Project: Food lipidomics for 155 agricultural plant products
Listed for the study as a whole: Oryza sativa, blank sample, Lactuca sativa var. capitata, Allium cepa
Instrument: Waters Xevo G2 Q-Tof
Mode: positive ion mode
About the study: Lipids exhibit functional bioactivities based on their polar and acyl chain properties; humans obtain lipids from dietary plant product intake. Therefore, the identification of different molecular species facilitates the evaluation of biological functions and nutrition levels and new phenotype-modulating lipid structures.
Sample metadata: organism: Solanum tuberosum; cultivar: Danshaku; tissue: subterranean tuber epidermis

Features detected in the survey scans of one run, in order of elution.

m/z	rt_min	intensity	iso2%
397.391	6.74	3.4e2	-
217.107	6.74	2.9e2	-
151.121	6.74	2.6e2	-
862.762	6.75	5.4e2	-
338.348	6.75	3.5e2	-
870.698	6.75	8.6e2	-
575.504	6.75	4.5e2	-
199.169	6.75	4.2e2	-
873.748	6.76	2.8e2	-
187.126	6.76	2.7e2	-
1467.011	6.76	9.5e2	-
128.109	6.76	4.7e2	-
632.568	6.76	4.5e2	-
183.148	6.76	4.2e2	-
1447.937	6.76	3.9e2	-
142.124	6.76	3.3e2	-
167.030	6.76	3.0e2	-
647.590	6.76	3.4e2	-
720.646	6.76	3.0e2	-
888.785	6.76	2.5e2	-
1465.039	6.77	7.1e2	-
619.552	6.77	5.0e2	-
301.213	6.77	4.1e2	-
662.603	6.77	3.6e2	-
714.507	6.77	6.6e2	-
860.718	6.77	5.4e2	-
957.808	6.77	4.0e2	-
716.526	6.77	3.2e2	-
740.717	6.77	2.6e2	-
1466.960	6.78	5.0e2	-
863.754	6.78	3.9e2	-
782.587	6.78	2.7e2	-
190.958	6.78	8.5e2	-
646.574	6.78	6.1e2	-
786.601	6.78	4.1e2	-
1052.869	6.78	4.0e2	-
690.513	6.79	6.4e2	-
587.511	6.79	5.0e2	-
928.799	6.79	4.9e2	-
688.591	6.79	4.2e2	-
720.657	6.79	4.0e2	-
958.811	6.79	3.4e2	-
911.751	6.79	2.6e2	-
149.021	6.79	6.2e2	-
907.672	6.79	4.1e2	-
171.147	6.79	4.0e2	-
1057.783	6.79	3.4e2	-
958.792	6.79	3.0e2	-
142.120	6.79	2.9e2	-
857.695	6.79	2.7e2	-
575.496	6.79	4.7e2	-
780.559	6.79	4.2e2	-
457.341	6.79	3.8e2	-
1468.007	6.79	3.0e2	-
842.670	6.79	3.0e2	-
1052.832	6.80	6.8e2	-
661.608	6.80	6.7e2	-
632.565	6.80	5.9e2	-
900.753	6.80	5.0e2	-
871.689	6.80	3.3e2	-
885.725	6.80	3.1e2	-
427.384	6.80	2.9e2	-
295.225	6.80	2.8e2	-
338.347	6.80	2.5e2	-
170.128	6.80	8.0e2	-
147.928	6.80	5.9e2	-
712.495	6.80	5.2e2	-
457.354	6.80	4.1e2	-
125.108	6.80	3.5e2	-
659.580	6.80	2.5e2	-
929.801	6.81	6.1e2	-
915.771	6.81	5.8e2	-
177.057	6.81	4.5e2	-
396.364	6.81	3.6e2	-
871.712	6.81	3.4e2	-
715.506	6.81	3.0e2	-
700.657	6.81	2.5e2	-
673.482	6.81	2.5e2	-
928.786	6.82	6.6e2	-
860.724	6.82	5.6e2	-
861.749	6.82	4.9e2	-
169.138	6.82	4.5e2	-
914.788	6.82	4.4e2	-
782.561	6.82	3.1e2	-
862.731	6.82	6.5e2	-
690.495	6.82	5.2e2	-
893.692	6.82	4.8e2	-
1008.806	6.82	2.8e2	-
740.706	6.83	8.3e2	-
893.716	6.83	5.6e2	-
957.794	6.83	4.5e2	-
872.730	6.83	3.6e2	-
942.789	6.83	3.1e2	-
691.518	6.83	2.6e2	-
912.788	6.83	2.5e2	-
783.561	6.84	3.5e2	-
1464.924	6.84	3.4e2	-
756.554	6.84	3.0e2	-
395.377	6.84	2.9e2	-
910.733	6.85	4.9e2	-
956.798	6.85	3.5e2	-
427.379	6.85	5.2e2	-
714.516	6.85	5.0e2	-
688.494	6.85	4.2e2	-
861.732	6.85	2.7e2	-
957.781	6.85	2.6e2	-
870.718	6.85	2.5e2	-
169.134	6.86	8.8e2	-
874.757	6.86	7.8e2	-
909.262	6.86	4.6e2	-
781.554	6.86	2.8e2	-
149.932	6.86	8.2e2	-
870.679	6.86	5.0e2	-
575.494	6.86	2.9e2	-
1467.020	6.86	2.7e2	-
660.641	6.86	9.3e2	-
171.149	6.86	6.0e2	-
1034.828	6.86	4.0e2	67
392.285	6.86	3.7e2	-
139.124	6.86	3.6e2	-
674.597	6.86	3.2e2	-
170.128	6.87	8.9e2	-
139.121	6.87	4.6e2	-
338.340	6.87	3.9e2	-
155.121	6.87	3.1e2	-
660.561	6.87	3.1e2	-
879.709	6.87	2.6e2	-
128.106	6.87	6.4e2	-
397.378	6.87	3.1e2	-
758.563	6.88	6.8e2	-
910.263	6.88	4.9e2	-
714.494	6.88	6.6e2	-
856.688	6.89	6.1e2	-
183.149	6.89	4.0e2	-
722.693	6.89	3.2e2	-
190.957	6.89	8.0e2	-
129.104	6.89	4.2e2	-
879.719	6.89	3.9e2	-
114.093	6.89	3.1e2	-
871.697	6.89	2.7e2	-
712.495	6.90	5.1e2	-
870.669	6.90	4.0e2	-
171.150	6.90	6.7e2	-
695.473	6.90	5.8e2	-
171.138	6.91	3.3e2	-
1466.973	6.91	3.1e2	-
156.116	6.91	2.8e2	-
697.488	6.91	2.6e2	-
279.157	6.92	4.0e2	-
1078.855	6.92	3.2e2	-
715.514	6.92	2.6e2	-
782.592	6.92	2.5e2	-
875.738	6.92	3.7e2	-
517.293	6.92	3.3e2	-
933.736	6.92	2.4e2	-
886.723	6.92	5.0e2	-
884.696	6.92	3.2e2	-
912.782	6.92	2.9e2	-
279.087	6.93	3.2e2	-
213.179	6.93	2.6e2	-
237.112	6.93	2.6e2	-
722.701	6.93	2.6e2	-
190.960	6.94	6.0e2	-
155.115	6.94	4.6e2	-
1467.063	6.94	3.5e2	-
712.512	6.94	2.8e2	-
782.560	6.94	5.7e2	-
780.561	6.94	4.0e2	-
392.295	6.94	3.4e2	-
155.120	6.94	3.4e2	-
786.589	6.95	5.4e2	-
199.167	6.95	3.8e2	-
900.769	6.95	3.2e2	-
870.689	6.95	6.9e2	-
151.124	6.95	5.7e2	-
1449.993	6.95	5.0e2	-
690.495	6.95	4.7e2	-
1468.047	6.95	4.7e2	-
942.771	6.95	3.2e2	-
170.131	6.96	7.9e2	-
183.150	6.96	5.4e2	-
427.377	6.96	2.8e2	-
891.679	6.96	5.9e2	-
889.757	6.96	6.4e2	-
933.719	6.96	3.2e2	-
690.508	6.97	6.9e2	-
139.124	6.97	5.8e2	-
391.288	6.98	9.8e2	-
190.958	6.98	9.6e2	-
1469.049	6.98	3.6e2	-
673.646	6.98	3.3e2	-
786.619	6.98	2.8e2	-
1471.949	6.98	5.4e2	-
928.801	6.98	4.2e2	-
338.345	6.98	4.2e2	-
878.723	6.98	4.0e2	-
758.587	6.98	2.7e2	-
929.827	6.99	5.1e2	-
129.103	6.99	4.5e2	-
714.484	6.99	2.5e2	-
672.632	6.99	7.1e2	-
870.718	6.99	4.1e2	-
724.704	6.99	2.4e2	-
848.293	6.99	8.2e2	-
1469.021	6.99	5.0e2	-
209.079	6.99	4.3e2	-
195.117	6.99	3.0e2	-
207.157	6.99	2.6e2	-
142.123	6.99	2.5e2	-
1105.859	7.00	3.2e2	-
756.552	7.00	3.2e2	-
155.117	7.00	2.8e2	-
1061.860	7.00	2.7e2	-
891.697	7.01	8.1e2	-
1450.001	7.01	5.6e2	-
850.297	7.01	2.7e2	-
870.696	7.01	4.8e2	-
673.590	7.02	2.5e2	-
884.733	7.02	4.6e2	-
1104.881	7.02	4.3e2	-
800.756	7.03	4.1e2	-
301.218	7.03	3.8e2	-
395.367	7.03	3.5e2	-
1450.983	7.03	3.2e2	-
149.023	7.03	7.6e2	-
758.572	7.03	6.6e2	-
846.289	7.03	5.1e2	-
167.035	7.03	4.9e2	-
942.808	7.03	4.6e2	-
715.509	7.03	3.3e2	-
716.516	7.03	2.5e2	-
1466.995	7.03	9.1e2	-
1468.024	7.03	7.2e2	-
847.283	7.03	5.7e2	-
427.372	7.03	4.4e2	-
928.778	7.03	2.4e2	-
886.735	7.04	8.3e2	-
905.727	7.04	7.3e2	-
199.170	7.04	3.6e2	-
893.692	7.04	3.0e2	-
1467.971	7.04	2.7e2	-
279.165	7.04	2.4e2	-
111.093	7.04	2.4e2	-
149.932	7.04	9.3e2	-
137.106	7.04	5.8e2	-
905.714	7.05	6.7e2	-
427.378	7.05	5.6e2	-
870.677	7.05	3.0e2	-
686.656	7.05	2.9e2	-
674.613	7.05	6.7e2	-
129.104	7.05	4.4e2	-
1469.021	7.05	3.2e2	-
782.561	7.05	2.6e2	-
632.574	7.06	6.1e2	-
865.705	7.06	4.4e2	-
767.653	7.06	3.3e2	-
617.540	7.06	3.3e2	-
759.566	7.06	2.7e2	-
170.130	7.06	8.9e2	-
712.510	7.06	4.8e2	-
691.500	7.06	4.6e2	-
688.488	7.06	3.7e2	-
892.731	7.06	3.2e2	-
139.129	7.06	3.0e2	-
125.106	7.06	2.5e2	-
940.768	7.06	5.5e2	-
279.154	7.06	3.6e2	-
632.554	7.07	5.2e2	-
891.669	7.07	3.3e2	-
902.783	7.07	5.6e2	-
905.748	7.07	3.7e2	-
942.776	7.07	3.0e2	-
147.931	7.08	8.5e2	-
902.767	7.08	6.6e2	-
457.362	7.08	5.4e2	-
1466.995	7.08	5.4e2	-
142.122	7.08	2.9e2	-
712.505	7.08	5.4e2	-
714.516	7.08	5.1e2	-
870.691	7.08	3.1e2	-
695.452	7.08	2.9e2	-
398.394	7.09	3.8e2	-
886.739	7.09	2.8e2	-
782.596	7.09	2.7e2	-
713.489	7.09	2.7e2	-
158.152	7.09	3.1e2	-
909.695	7.09	2.5e2	-
916.800	7.10	4.6e2	-
1468.046	7.10	3.4e2	-
962.814	7.10	2.5e2	-
853.678	7.10	7.1e2	-
916.778	7.10	5.7e2	-
714.500	7.10	5.2e2	-
675.628	7.10	2.8e2	-
169.135	7.10	8.8e2	-
902.804	7.10	5.1e2	-
1016.818	7.10	4.8e2	-
930.825	7.10	4.4e2	-
457.355	7.10	3.1e2	-
338.348	7.11	3.7e2	-
219.173	7.11	3.3e2	-
139.124	7.11	3.3e2	-
226.183	7.11	2.9e2	-
199.172	7.11	2.5e2	-
854.696	7.11	6.1e2	-
807.537	7.11	3.2e2	-
903.556	7.11	2.8e2	-
169.132	7.12	7.4e2	-
813.651	7.12	5.9e2	-
716.668	7.12	4.8e2	-
769.662	7.12	3.8e2	-
902.779	7.12	3.0e2	-
301.220	7.12	5.0e2	-
712.493	7.12	4.7e2	-
758.572	7.12	4.2e2	-
916.819	7.12	3.8e2	-
156.139	7.12	3.1e2	-
841.698	7.12	3.0e2	-
695.472	7.12	2.8e2	-
751.618	7.12	2.8e2	-
419.317	7.12	2.7e2	-
170.132	7.13	7.2e2	-
151.124	7.13	3.6e2	-
750.634	7.13	3.6e2	-
155.119	7.13	3.4e2	-
188.959	7.13	9.0e2	-
183.149	7.13	4.6e2	-
279.161	7.13	4.4e2	-
712.478	7.13	4.1e2	-
190.958	7.13	6.3e2	-
142.118	7.14	2.5e2	-
782.584	7.16	4.0e2	-
128.107	7.17	6.6e2	-
964.765	7.17	6.5e2	-
750.619	7.17	4.8e2	-
714.528	7.17	3.5e2	-
856.687	7.17	2.8e2	-
992.778	7.17	2.5e2	-
1020.805	7.18	5.7e2	-
900.773	7.18	4.2e2	-
917.737	7.18	4.0e2	-
427.379	7.18	3.8e2	-
979.605	7.18	3.0e2	-
911.649	7.19	1.0e3	-
1020.826	7.19	8.7e2	-
900.755	7.19	4.3e2	-
981.596	7.19	3.0e2	-
691.512	7.19	2.6e2	-
699.663	7.20	8.1e2	-
295.228	7.20	4.5e2	-
392.290	7.20	4.0e2	-
904.721	7.21	9.6e2	-
935.766	7.21	3.6e2	-
905.682	7.21	2.5e2	-
183.145	7.22	4.1e2	-
151.124	7.22	4.1e2	-
392.281	7.23	3.8e2	-
199.166	7.23	2.7e2	-
700.667	7.23	2.6e2	-
714.489	7.23	2.6e2	-
740.695	7.24	4.2e2	-
964.775	7.24	3.6e2	-
129.105	7.24	2.5e2	-
905.699	7.25	7.0e2	-
149.024	7.25	6.8e2	-
149.934	7.25	4.5e2	-
871.734	7.25	3.0e2	-
942.799	7.25	3.0e2	-
716.525	7.25	2.4e2	-
125.109	7.25	3.6e2	-
165.137	7.25	2.5e2	-
171.148	7.26	6.2e2	-
880.747	7.26	9.2e2	-
301.214	7.26	4.5e2	-
129.102	7.26	2.9e2	-
155.116	7.26	2.9e2	-
169.136	7.27	6.7e2	-
395.366	7.27	6.4e2	-
906.752	7.27	5.3e2	-
922.760	7.27	5.1e2	-
663.618	7.27	3.6e2	-
888.762	7.27	9.6e2	-
985.821	7.27	4.9e2	-
485.387	7.27	3.8e2	-
842.665	7.27	3.2e2	-
957.814	7.27	3.0e2	-
884.725	7.27	3.0e2	-
933.776	7.27	6.5e2	-
956.838	7.27	5.4e2	-
980.293	7.27	5.1e2	-
894.737	7.27	3.6e2	-
882.762	7.27	3.2e2	-
921.724	7.27	3.0e2	-
768.702	7.27	2.7e2	-
841.706	7.28	9.2e2	-
942.814	7.28	4.8e2	-
994.807	7.28	4.5e2	-
149.931	7.28	9.4e2	-
917.788	7.28	4.7e2	-
698.659	7.29	5.7e2	-
